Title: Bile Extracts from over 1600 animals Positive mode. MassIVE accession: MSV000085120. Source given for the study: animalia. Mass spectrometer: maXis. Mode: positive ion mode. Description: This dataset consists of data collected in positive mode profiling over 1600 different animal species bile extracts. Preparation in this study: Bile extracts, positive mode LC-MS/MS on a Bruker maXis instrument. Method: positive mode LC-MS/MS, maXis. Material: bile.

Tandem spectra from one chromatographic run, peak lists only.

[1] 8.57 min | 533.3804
225.1091 100
226.1127 10
239.1237 34
240.1275 4
331.2624 3
531.3962 3
533.3857 8

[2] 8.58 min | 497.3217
105.0393 9
133.1057 6
151.1170 5
179.1181 5
184.0699 16
184.1680 8
187.1226 5
196.1401 5
215.1044 6
218.1440 7
230.1757 6
231.1404 5
236.1651 5
238.1215 18
239.1163 7
256.1302 7
264.2137 5
282.2585 5
455.2835 6
462.3411 13
463.3430 5
476.3629 5
494.3769 27
494.5179 5
495.2177 5
495.2782 6
495.3605 18
497.3197 100

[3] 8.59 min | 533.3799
225.1095 100
226.1123 11
227.1218 3
238.1232 2
239.1247 37
240.1273 5
249.1452 2
331.2617 3
531.3942 5
533.3841 11

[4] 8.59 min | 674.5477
223.1305 1
277.1802 1
317.2049 3
318.2097 1
319.2129 1
321.2396 4
322.3126 1
338.3340 1
347.2418 1
349.2376 1
363.2072 1
363.2487 1
364.2412 1
365.2271 2
366.2262 1
367.2447 1
377.2650 8
378.2632 2
379.2362 1
389.2282 1
391.2046 1
391.2417 1
393.2276 1
656.5411 2
657.5441 1
671.4753 4
672.4889 6
674.5487 100

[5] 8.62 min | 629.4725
195.0987 5
235.1319 4
249.1475 4
277.2149 2
317.2079 22
318.2083 4
319.2229 11
320.1852 2
320.2226 2
321.1605 4
322.1972 6
331.2187 3
333.2380 10
334.2365 2
335.2240 6
337.2330 15
346.2429 2
347.2200 4
348.2215 4
349.2308 20
350.2339 4
351.2484 16
352.2515 3
375.2137 2
626.4460 3
627.3510 2
627.4603 18
629.4714 100

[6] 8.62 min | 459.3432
115.0373 3
120.0777 3
123.0537 2
133.1023 3
146.0575 2
151.1332 3
161.1382 2
163.1466 3
164.1348 2
174.0960 3
177.1261 5
178.1292 3
179.1092 3
180.0985 2
192.1476 2
198.1440 4
200.1885 3
206.1148 3
208.0999 2
329.2495 5
424.3318 3
438.3886 3
456.3043 2
456.3426 5
456.3785 3
457.2562 2
457.3275 7
459.3403 100

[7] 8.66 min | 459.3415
99.0596 5
110.0192 5
120.0243 4
121.0939 6
142.1292 4
174.0992 4
178.1280 9
180.1303 4
191.1480 3
196.1266 5
203.1031 5
205.1661 6
270.1869 4
329.2372 7
396.3312 4
409.1983 4
412.3050 4
425.3451 4
426.2627 4
430.3478 4
439.3610 4
441.3423 4
456.3017 4
456.3476 4
456.4822 4
457.2899 6
457.3621 11
459.3447 100

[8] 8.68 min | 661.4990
225.1089 6
239.1246 4
319.2260 5
335.2256 5
349.2336 7
351.2112 11
353.1938 6
353.2325 5
357.1945 4
363.2507 7
365.2334 5
367.2085 6
367.2451 5
377.2283 32
378.2273 6
379.2403 21
380.2508 5
381.2083 5
381.2555 5
383.2146 5
405.2678 4
407.2396 4
503.3608 8
517.3844 6
658.4738 28
659.3720 6
659.4844 84
661.4997 100

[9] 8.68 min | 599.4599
95.0841 4
135.1176 4
210.1945 8
277.2149 4
279.2274 3
282.2852 4
288.2005 4
290.2073 5
291.1552 5
293.1387 4
301.2149 6
302.2203 3
316.2261 6
317.2071 42
318.2121 17
318.2418 16
319.2231 100
320.2243 35
321.2098 11
321.2365 14
322.2462 4
347.2206 5
349.2332 4
596.4594 16
596.5384 3
597.3311 5
597.4498 21
599.4568 96

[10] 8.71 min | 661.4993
223.1305 4
237.1123 5
249.1499 4
293.2098 7
349.2345 6
350.2311 4
351.2114 9
351.2517 8
353.2299 5
357.2054 6
360.2537 10
361.2451 5
363.2502 8
377.1812 7
377.2273 35
378.2387 16
379.2448 24
380.2448 5
381.2437 8
381.2683 9
383.2175 4
403.2377 5
503.3652 8
658.4733 27
658.5482 7
659.4844 100
659.6007 4
661.4955 94

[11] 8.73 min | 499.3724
112.0853 4
173.1161 3
184.0733 3
192.1053 4
214.0947 3
216.1796 3
218.1162 4
218.1454 4
219.1444 3
220.1252 4
230.1659 3
233.0924 3
234.1878 3
246.1456 4
348.3068 3
367.3020 13
368.3057 3
410.2783 5
410.3144 11
411.3153 5
453.3220 20
454.3233 6
457.3304 4
474.3452 3
496.3906 8
497.3482 16
497.4020 6
499.3704 100

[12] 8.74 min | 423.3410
98.0084 5
135.0860 4
135.1192 4
141.0867 4
146.9841 12
155.0143 7
156.0415 5
158.1560 5
194.0931 4
203.0458 5
208.1146 5
221.0526 6
224.1007 4
241.0799 4
253.1193 4
321.1404 16
322.1524 5
348.2949 4
396.3128 4
406.3842 4
421.2155 16
421.2641 13
421.3330 31
423.3410 100

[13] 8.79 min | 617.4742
195.0987 9
223.1300 18
235.1298 4
249.1523 4
263.1632 7
309.2051 10
310.2018 4
317.2095 3
318.2383 3
323.2156 3
332.2132 3
333.2029 6
334.2381 35
335.2183 38
336.2240 6
337.2327 9
339.1906 4
339.2477 4
347.2526 4
359.2162 4
361.2350 11
362.2408 3
363.2505 59
364.2535 11
365.2654 4
614.4411 7
615.4554 40
617.4736 100

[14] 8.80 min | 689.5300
223.1305 43
224.1368 5
291.1656 2
291.1940 5
319.2265 5
321.1730 3
321.2384 33
322.2432 5
343.2192 5
347.2513 4
363.2519 8
365.2533 2
379.2438 11
380.2452 4
381.2590 10
382.2624 4
391.2800 78
392.2851 19
393.2883 3
405.2526 2
407.2431 6
409.2562 2
623.4694 4
685.5047 2
686.5024 14
686.5800 4
687.5094 41
689.5253 100

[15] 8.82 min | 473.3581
95.0805 6
131.0733 5
167.9283 6
176.1177 6
189.0147 12
191.1566 11
192.1063 7
192.1337 9
192.1551 5
218.1833 5
251.0485 9
315.2025 6
315.2271 6
318.2487 6
329.1654 9
329.2181 6
330.1709 11
400.3167 6
426.3275 6
428.3605 7
438.3398 8
441.3187 8
442.2920 6
442.3438 6
470.3354 22
471.3024 9
471.3357 10
473.3599 100

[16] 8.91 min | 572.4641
163.1373 2
190.1215 2
265.1411 3
272.1996 9
290.2099 100
291.2122 23
292.2207 4
308.2202 66
309.2242 15
317.2088 4
319.2204 5
569.3828 10
570.3862 8
572.4617 11

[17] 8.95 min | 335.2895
122.0859 4
123.0907 21
124.0924 2
137.1086 3
151.1276 3
277.2590 4
305.2986 2
318.2980 3
333.2086 2
333.2421 2
333.3256 100

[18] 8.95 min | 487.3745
95.0875 3
97.0972 4
124.0454 4
134.0943 4
147.1227 4
149.1365 4
173.0534 3
184.1481 6
202.1223 3
202.1637 4
204.1093 4
205.1536 4
207.1544 4
234.1830 4
236.1371 3
243.1194 3
291.1697 4
329.2382 9
330.2393 5
359.3339 4
447.3400 5
455.2754 3
455.3388 10
456.3578 4
472.3633 4
484.4276 4
485.3625 14
487.3716 100

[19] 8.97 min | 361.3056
110.0821 3
122.0866 7
123.0919 17
135.0851 2
136.0925 2
161.1057 4
163.1277 2
205.1637 2
359.2146 2
359.2649 3
359.3387 100

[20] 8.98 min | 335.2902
97.1055 3
122.0754 3
123.0913 20
124.0997 3
135.0922 4
149.1046 3
150.1138 3
151.1235 6
165.1365 3
277.2589 3
304.2864 3
316.2917 2
318.2765 3
318.3084 2
333.3241 100

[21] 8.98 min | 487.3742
105.0654 3
107.0920 5
109.0995 4
125.0437 3
153.1289 5
162.0888 3
202.1143 3
206.1202 4
206.1705 6
212.9985 3
217.0048 3
219.0223 3
224.1727 4
234.1736 5
272.2384 3
329.2451 12
330.2491 4
398.3394 4
410.3462 3
441.3276 21
442.3213 6
455.3466 4
456.3585 6
472.3918 3
484.3859 7
485.3477 12
485.4107 3
487.3712 100

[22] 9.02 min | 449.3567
97.1044 1
110.0639 1
149.0314 2
149.1357 1
150.0240 1
166.0833 1
190.1559 1
192.1573 1
196.1098 1
210.1169 1
214.1344 2
226.1471 1
240.1448 2
254.1325 1
274.2159 2
350.2499 1
352.3034 4
374.3296 1
401.3503 4
402.3199 1
405.3004 1
419.3681 1
433.2916 1
446.3771 1
447.2847 3
447.3214 2
447.3864 5
449.3578 100

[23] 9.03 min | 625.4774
235.1304 4
236.2074 4
301.2108 14
302.2174 5
317.2062 14
319.2227 100
320.2184 20
321.1974 6
321.2369 14
327.2276 9
329.1838 4
329.2415 17
330.2461 5
333.2002 7
335.2186 4
341.2028 32
342.1981 7
343.2226 18
345.2372 7
347.2495 9
349.2345 7
539.9885 6
558.0080 4
622.0298 55
622.4584 7
623.0333 15
623.4645 30
625.4724 46

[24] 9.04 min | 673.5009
209.1138 6
223.1290 11
306.2506 6
343.2210 6
363.2180 10
363.2516 8
364.2460 8
365.2299 19
367.2122 9
367.2407 14
377.2310 8
379.2430 12
381.2291 10
381.2620 13
387.2340 6
388.2553 8
389.2272 13
389.2647 12
390.2660 8
391.2452 22
392.2538 7
393.2603 21
395.2670 6
605.4707 6
669.5037 5
670.5034 28
671.4926 79
673.4990 100

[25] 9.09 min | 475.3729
97.1020 2
112.0783 2
152.0776 2
178.1252 2
190.1077 2
190.1590 7
192.1078 2
192.1486 15
196.0845 2
196.1133 6
210.1518 10
211.1541 2
245.2201 2
317.2079 2
331.2674 2
332.2623 2
400.3611 2
401.3596 2
427.3759 4
429.3411 2
430.4163 2
457.3972 3
472.3622 2
472.4922 2
473.2976 4
473.3505 4
473.4094 5
475.3728 100

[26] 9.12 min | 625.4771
301.2132 4
317.2047 100
318.2103 21
319.2227 51
320.2258 7
321.2356 8
325.2036 4
327.2240 10
329.2395 8
331.2568 5
335.2242 6
341.1982 12
342.2077 6
343.2176 59
344.2174 10
345.2353 30
346.2430 5
347.2569 19
348.2436 4
349.2331 8
373.2242 3
540.0053 3
622.0250 36
622.4709 5
623.0253 8
623.3716 3
623.4707 21
625.4702 62

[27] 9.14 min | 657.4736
233.1147 2
233.1539 2
235.1286 2
291.1542 2
317.2099 8
318.2158 1
345.2438 1
347.2100 1
347.2294 1
349.1901 1
349.2321 3
351.2114 3
351.2466 2
352.2406 1
363.2457 2
373.2317 7
374.2330 3
375.2422 5
376.2097 1
376.2758 2
377.2586 6
378.2573 2
379.2476 1
401.2285 2
654.4819 6
655.3638 3
655.4888 50
657.4711 100

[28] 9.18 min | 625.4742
314.2052 2
315.1981 3
317.2059 100
318.2115 20
319.2202 9
321.2375 6
327.2243 2
329.2419 3
341.2074 3
342.2100 3
343.2220 30
344.2227 6
345.2413 13
346.2391 3
347.2561 4
622.0285 14
622.5016 5
622.9989 3
623.0389 4
623.4640 8
625.4728 25

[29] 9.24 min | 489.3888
147.1109 2
199.1301 1
204.1700 2
223.1948 1
303.2261 1
331.1834 1
331.2595 4
332.2525 2
441.3742 1
443.3049 1
444.3819 1
460.4192 1
470.4192 2
486.4467 1
487.3354 2
487.4207 2
489.3890 100

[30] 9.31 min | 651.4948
223.1285 7
317.2001 8
318.2376 9
319.2237 10
325.2105 23
326.2187 8
331.2607 16
333.2761 7
341.2034 12
343.2229 25
345.2346 12
347.2159 8
347.2521 9
363.2556 14
364.2512 17
365.2561 13
366.2705 9
369.1871 6
369.2172 7
371.2180 15
371.2564 8
393.2555 11
585.4869 7
647.5173 12
648.3801 8
648.5203 100
649.5023 68
651.4951 46

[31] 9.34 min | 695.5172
223.1304 95
224.1322 16
291.1917 19
319.2232 13
343.2137 9
345.2388 8
347.2520 16
349.2136 12
363.2481 8
389.2377 9
390.2606 8
391.2785 100
392.2825 29
393.2883 9
411.2480 16
413.2662 20
415.2776 16
417.2972 7
418.3305 8
439.2822 8
625.4830 12
627.4951 15
628.5037 8
659.5231 12
692.4952 31
692.5433 32
693.4990 25
695.5203 100

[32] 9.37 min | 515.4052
161.1325 3
174.0959 3
188.1309 3
190.1344 3
191.1633 3
227.1626 9
232.2043 4
233.1183 3
233.1462 6
234.1100 3
234.1840 73
235.1731 9
235.1936 9
236.1451 4
239.1669 3
249.0415 7
249.1102 62
250.1118 13
252.1959 3
256.2623 4
370.3284 3
481.3928 3
486.3737 4
502.4026 5
512.5104 6
513.4612 3
513.5361 6
515.4050 100

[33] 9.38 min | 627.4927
301.2103 4
317.2063 100
318.2098 22
319.2211 53
320.2248 11
321.2362 8
329.2390 2
331.2575 4
341.2006 3
342.2080 2
343.2227 4
345.2376 27
346.2371 5
347.2497 18
348.2541 4
349.2263 4
560.5004 13
561.5031 5
625.4771 21
627.4920 39

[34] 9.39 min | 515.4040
142.9315 5
165.1104 8
190.1265 6
190.1649 7
191.1686 5
227.1681 11
232.1645 9
233.1508 18
234.0994 8
234.1852 73
235.1951 6
236.1480 6
237.1493 7
249.0502 8
249.1095 62
250.1125 18
257.2674 13
398.3387 6
469.3721 5
470.3890 5
502.4019 10
503.4013 8
512.3978 9
512.4841 5
513.3875 12
513.4333 10
513.5305 12
515.4017 100

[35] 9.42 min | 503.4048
196.1362 4
198.1769 4
207.2145 4
213.1127 4
218.1319 4
224.1339 4
236.2127 4
264.2574 4
296.3031 4
331.2373 6
375.2701 4
471.3436 4
500.3188 4
500.4524 6
501.3928 10
501.4436 10
503.4015 100

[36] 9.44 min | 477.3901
132.0717 5
192.1210 4
196.1068 5
212.1560 5
348.8443 5
414.3878 4
429.3817 7
474.3706 5
474.3973 6
475.4142 10
477.3913 100

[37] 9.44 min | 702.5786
184.0727 24
185.0786 2
291.1530 1
345.2363 1
347.2494 2
349.2410 1
378.2938 2
379.3075 1
391.2442 2
393.2520 1
395.2406 2
396.2458 1
417.2671 1
418.2917 1
419.2770 2
420.2820 1
421.2657 1
422.3004 1
488.4190 1
627.4875 1
633.5018 1
671.4890 1
686.5516 1
699.5162 3
700.4403 1
700.5254 5
700.6069 3
702.5790 100

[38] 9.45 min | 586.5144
95.0877 3
109.0868 3
161.1315 3
163.1115 3
187.1488 4
303.1877 3
304.2262 23
305.2096 37
306.1730 3
306.2179 8
307.2239 5
317.2078 3
319.2454 3
329.2100 15
330.2160 5
331.2256 30
332.2232 8
332.2607 6
333.1655 4
333.2363 58
334.2310 4
335.2441 3
347.2276 3
542.4813 3
583.4539 6
584.4607 7
584.4960 7
586.5101 100

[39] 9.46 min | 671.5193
223.1293 24
224.1329 3
291.1904 33
292.1934 7
303.2294 4
363.2490 13
364.2522 2
365.2642 2
387.2469 4
389.2612 3
391.2789 100
392.2823 24
393.2851 4
669.5060 7
671.5187 78

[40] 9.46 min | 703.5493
184.0717 21
185.0734 2
320.2314 1
343.2151 1
349.2350 1
363.2432 1
378.3017 2
391.2650 1
393.2561 1
395.2320 1
395.2776 1
410.2961 1
417.2637 1
418.2522 1
419.2766 2
420.2881 1
421.2846 1
425.2576 1
488.4234 1
546.4249 1
633.4839 1
675.5126 1
686.5497 1
700.5232 3
700.5660 2
701.5361 8
701.6138 1
703.5493 100

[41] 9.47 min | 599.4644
272.1992 5
290.2087 4
291.1872 6
293.2059 16
294.2065 3
315.1806 3
316.2234 21
317.2055 20
318.2417 100
319.2241 38
320.2244 8
320.2597 4
321.2343 9
336.2162 6
336.2552 9
337.2245 3
341.1976 5
343.2235 7
344.2267 3
345.2349 91
346.2403 20
347.1871 4
347.2535 27
348.2597 4
349.2730 9
584.4917 3
597.4399 8
599.4617 59

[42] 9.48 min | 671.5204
223.1297 75
224.1331 9
291.1913 17
292.1905 2
303.2306 3
325.2082 4
363.2501 13
364.2510 4
387.2460 4
389.2657 4
391.2795 100
392.2833 24
393.2789 4
603.4966 3
669.5002 6
671.5201 70

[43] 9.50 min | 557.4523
190.1141 13
250.1722 5
272.2106 8
274.1796 7
274.2129 14
275.1978 60
276.1437 8
276.1956 16
277.1983 8
278.1912 7
290.2105 8
300.2285 12
301.2178 22
303.2261 26
304.2271 100
305.2324 13
307.2099 5
318.2433 12
322.2300 25
330.2901 5
341.1674 5
504.4123 7
541.4847 8
554.4545 5
555.4288 9
555.4802 6
555.5681 10
557.4579 28

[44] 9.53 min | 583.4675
121.1013 3
123.1179 3
163.1256 2
190.1221 2
196.1746 3
232.2055 2
263.2310 3
264.2633 3
272.1997 4
300.2294 11
301.2107 37
302.1800 3
302.2200 8
303.2246 34
304.2258 100
305.2312 10
306.2539 2
318.2391 10
322.2331 29
323.1958 3
324.2004 3
325.2146 4
328.2292 3
329.2063 2
331.2350 2
332.2442 2
336.2489 4
581.4514 8

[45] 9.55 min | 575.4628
205.0462 12
261.2194 4
264.1997 4
268.2610 4
279.2200 6
290.2100 7
291.2230 4
297.1743 5
301.2049 6
317.2046 5
318.2431 11
319.2219 77
320.2350 10
321.2413 27
323.1924 20
328.3232 4
333.2340 5
347.2568 10
348.2398 5
556.3724 6
556.4510 33
557.4595 12
558.4669 4
572.4719 10
573.3922 6
573.4417 10
573.4883 8
575.4584 100

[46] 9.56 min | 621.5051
147.1147 6
209.1161 14
223.1267 13
269.9366 4
311.2889 5
317.2065 31
318.2384 14
319.2213 12
339.1940 10
340.3488 9
341.2034 14
343.2237 35
345.2413 58
363.2375 21
364.2602 8
365.2668 21
366.2666 5
367.2231 12
393.9688 5
455.9804 5
475.9885 6
477.9854 12
540.0062 23
558.0229 10
618.4761 17
619.3765 8
619.4907 64
621.5072 100

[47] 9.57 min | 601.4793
293.2090 4
295.2257 2
317.2044 4
318.2408 6
319.2229 66
320.2264 11
321.2394 14
322.2437 2
323.1946 8
325.2126 3
327.2236 7
333.2376 2
343.2210 6
345.2361 18
346.2376 4
347.2533 46
348.2580 8
349.2643 3
598.4718 1
599.4606 10
601.4777 100

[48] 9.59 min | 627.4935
317.2055 3
319.2216 100
320.2270 19
321.2376 29
322.2383 4
331.2578 5
343.2225 7
345.2364 16
346.2639 5
347.2531 60
348.2569 12
349.2685 7
625.4788 9
627.4944 60

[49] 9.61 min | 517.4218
135.0733 5
167.0723 5
187.0981 7
220.1506 5
232.2012 12
238.1543 24
248.1736 7
250.1064 5
260.1901 7
264.2660 8
359.2659 6
471.4057 7
498.4377 5
514.5349 4
515.3678 7
515.4379 6
517.4210 100

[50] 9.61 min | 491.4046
95.0848 3
107.0751 2
168.0791 2
193.1823 3
195.0947 2
205.1684 3
206.1310 2
282.1852 3
388.3285 2
394.3473 5
395.3522 2
409.3556 2
444.3814 3
462.3915 2
489.4134 5
491.4026 100

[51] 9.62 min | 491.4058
173.1178 3
256.1666 3
383.7677 3
394.3369 5
408.3555 5
443.3910 2
462.3676 3
488.3076 3
489.2934 3
489.3867 4
489.4378 4
491.4062 100
